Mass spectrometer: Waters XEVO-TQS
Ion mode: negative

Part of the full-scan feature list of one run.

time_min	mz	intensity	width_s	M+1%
0.58	213.277	1.2e6	29	-
0.58	231.839	1.2e6	49	-
0.58	234.975	1.0e6	20	-
0.58	229.086	9.8e5	20	-
0.58	240.799	7.9e5	16	-
0.61	168.922	2.1e7	10	-
0.61	168.602	2.1e7	8	-
0.61	168.858	2.0e7	8	-
0.61	168.794	1.7e7	8	-
0.61	168.665	1.7e7	10	-
0.61	168.537	1.7e7	8	-
0.61	168.729	1.6e7	10	-
0.61	168.986	1.5e7	12	-
0.61	168.473	1.5e7	10	-
0.61	169.050	1.5e7	10	-
0.61	168.409	1.3e7	10	-
0.61	169.114	1.3e7	10	-
0.61	168.345	1.1e7	14	-
0.61	212.829	6.0e6	8	-
0.61	168.281	5.8e6	10	-
0.61	212.893	5.0e6	12	-
0.61	212.637	4.5e6	18	-
0.61	212.445	4.3e6	8	-
0.61	169.242	4.2e6	16	-
0.61	212.765	4.0e6	12	-
0.61	212.957	4.0e6	14	-
0.61	213.085	3.7e6	12	-
0.61	212.573	3.4e6	12	-
0.61	169.306	3.1e6	12	-
0.61	212.381	2.9e6	14	-
0.61	213.149	2.8e6	14	-
0.61	396.652	1.8e6	24	-
0.61	169.370	1.5e6	10	-
0.61	311.013	1.3e6	10	-
0.61	396.396	1.2e6	12	-
0.61	146.904	7.8e5	10	-
0.61	59.793	7.4e5	20	-
0.65	212.509	3.3e6	16	-
0.65	182.235	1.8e6	33	-
0.65	254.880	1.2e6	16	-
0.65	136.279	9.3e5	33	-
0.65	59.729	9.2e5	16	-
0.65	217.629	7.8e5	20	-
0.65	231.519	6.9e5	22	-
0.65	240.671	6.2e5	12	-
0.68	396.716	1.1e6	12	-
0.71	68.561	5.0e6	24	-
0.71	234.399	1.3e6	16	-
0.71	231.327	1.0e6	12	-
0.71	170.650	6.2e5	24	-
0.75	61.969	1.0e6	10	-
0.78	243.103	1.5e6	14	-
0.78	218.782	1.3e6	29	-
0.78	230.750	1.1e6	37	-
0.78	242.911	8.2e5	27	-
0.78	233.119	8.2e5	20	-
0.82	242.847	1.6e6	16	-
0.82	174.746	1.6e6	12	-
0.82	184.027	1.4e6	18	-
0.82	162.969	1.2e6	18	-
0.82	217.885	9.8e5	20	-
0.82	242.719	9.3e5	24	-
0.85	238.687	1.3e6	24	-
0.85	174.938	1.3e6	20	-
0.85	366.953	1.0e6	18	-
0.85	96.596	9.0e5	10	-
0.85	118.870	8.2e5	12	-
0.88	188.379	2.1e6	10	-
0.88	228.766	1.3e6	57	-
0.88	228.958	9.5e5	12	-
0.88	230.366	7.2e5	14	-
0.88	223.326	5.8e5	16	-
0.92	133.207	1.1e6	43	-
0.92	217.757	9.9e5	22	-
0.95	183.643	1.7e6	29	-
0.95	183.707	1.0e6	22	-
0.99	141.271	8.0e5	37	-
0.99	174.426	6.4e5	12	-
1.02	231.711	1.2e6	14	-
1.02	240.543	1.2e6	43	-
1.05	218.974	2.1e6	22	-
1.05	178.586	9.8e5	20	-
1.05	118.742	7.2e5	49	-
1.09	231.903	1.3e6	31	-
1.09	231.583	9.8e5	12	-
1.09	156.633	8.7e5	31	-
1.12	229.150	1.4e6	29	-
1.12	184.091	1.0e6	16	-
1.12	127.062	8.3e5	18	-
1.16	236.639	9.5e5	12	-
1.19	224.350	1.2e6	22	-
1.19	146.968	1.1e6	8	-
1.19	213.213	8.8e5	20	-
1.22	229.086	1.9e6	18	-
1.26	228.574	1.8e6	27	-
1.26	183.835	1.7e6	18	-
1.26	96.980	1.2e6	27	-
1.26	218.717	1.1e6	75	-
1.29	61.969	1.7e6	16	-
1.29	61.521	1.6e6	18	-
